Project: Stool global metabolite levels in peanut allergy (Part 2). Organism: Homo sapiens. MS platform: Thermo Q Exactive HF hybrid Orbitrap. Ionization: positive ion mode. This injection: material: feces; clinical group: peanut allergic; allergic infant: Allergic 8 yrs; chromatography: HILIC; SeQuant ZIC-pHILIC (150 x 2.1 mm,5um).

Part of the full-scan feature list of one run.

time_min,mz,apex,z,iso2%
7.62,209.1276,2.2e5,-,-
7.62,314.1220,2.1e5,-,-
7.62,376.2343,2.0e5,-,-
7.62,212.0377,2.0e5,-,-
7.62,392.1921,1.9e5,-,-
7.64,247.1550,6.1e5,-,-
7.64,378.2502,6.1e5,-,-
7.64,132.0476,5.0e5,-,-
7.64,138.0550,4.7e5,-,-
7.64,339.1681,4.3e5,-,-
7.64,132.4625,4.0e5,-,-
7.64,138.1159,3.0e5,-,-
7.64,254.1375,3.0e5,-,-
7.64,426.2140,2.8e5,-,-
7.64,131.7701,2.7e5,-,-
7.64,211.1332,2.3e5,-,-
7.64,263.1964,2.2e5,-,-
7.64,256.1184,2.0e5,-,-
7.64,376.2312,1.9e5,-,-
7.64,222.1335,1.8e5,-,-
7.64,159.0659,1.5e5,-,-
7.67,295.1204,9.2e5,1,-
7.67,378.2466,8.9e5,-,-
7.67,211.1165,7.1e5,-,-
7.67,276.1427,6.6e5,-,-
7.67,229.1427,4.8e5,-,-
7.67,92.1107,4.7e5,-,-
7.67,152.0707,4.3e5,-,-
7.67,245.1120,3.8e5,-,-
7.67,239.1148,3.5e5,-,-
7.67,260.1478,2.7e5,-,-
7.67,167.0816,2.5e5,-,-
7.67,86.1114,2.5e5,-,-
7.67,405.1862,2.5e5,-,-
7.67,234.0976,2.3e5,-,-
7.67,289.1742,2.0e5,-,-
7.67,182.0925,2.0e5,-,-
7.67,280.1173,2.0e5,-,-
7.67,262.1169,1.9e5,-,-
7.67,216.1051,1.9e5,-,-
7.70,316.0988,9.1e5,1,-
7.70,247.1530,7.3e5,-,-
7.70,132.1274,4.8e5,-,-
7.70,185.0926,4.6e5,-,-
7.70,325.1742,3.8e5,-,-
7.70,302.1950,3.6e5,-,-
7.70,157.0609,3.6e5,-,-
7.70,299.1615,3.5e5,-,-
7.70,216.1066,3.4e5,-,-
7.70,239.1499,3.0e5,-,-
7.70,261.1439,2.5e5,-,-
7.70,209.1295,2.4e5,-,-
7.70,420.2576,2.1e5,-,-
7.72,217.1184,8.0e5,-,-
7.72,131.7418,6.7e5,-,-
7.72,132.1569,4.9e5,-,-
7.72,245.1143,4.7e5,-,-
7.72,132.1178,4.6e5,-,-
7.72,144.0657,4.6e5,-,-
7.72,299.1583,3.6e5,-,-
7.72,144.9823,2.9e5,-,-
7.72,233.0995,2.8e5,-,-
7.72,260.1499,2.4e5,-,-
7.72,203.1033,2.3e5,-,-
7.72,326.1448,2.1e5,-,-
7.72,214.0709,1.9e5,-,-
7.72,242.1502,1.5e5,-,-
7.75,141.0479,5.5e5,-,-
7.75,141.1263,5.3e5,-,-
7.75,339.1650,5.1e5,-,-
7.75,141.0830,4.8e5,-,-
7.75,276.1452,4.7e5,-,-
7.75,137.0812,4.0e5,-,-
7.75,272.1115,3.9e5,-,-
7.75,213.0876,2.6e5,-,-
7.75,221.1217,2.4e5,-,-
7.75,132.4353,2.3e5,-,-
7.75,132.1235,2.1e5,-,-
7.75,304.1381,2.0e5,-,-
7.75,300.3456,1.6e5,-,-
7.78,148.0428,6.4e5,-,-
7.78,342.2108,3.5e5,-,-
7.78,311.1057,3.2e5,-,-
7.78,101.0601,3.0e5,-,-
7.78,225.1244,2.7e5,-,-
7.78,123.0308,2.7e5,-,-
7.78,334.1481,2.7e5,-,-
7.78,318.1530,2.5e5,-,-
7.78,260.1589,2.4e5,-,-
7.78,280.1380,2.4e5,-,-
7.78,322.2025,2.4e5,-,-
7.78,325.1772,2.4e5,-,-
7.78,317.1824,2.1e5,-,-
7.80,176.0922,6.4e5,-,-
7.80,211.1184,5.2e5,-,-
7.80,178.1078,3.8e5,-,-
7.80,140.6996,3.6e5,-,-
7.80,163.0795,3.3e5,-,-
7.80,211.1075,2.9e5,-,-
7.80,267.0961,2.9e5,-,-
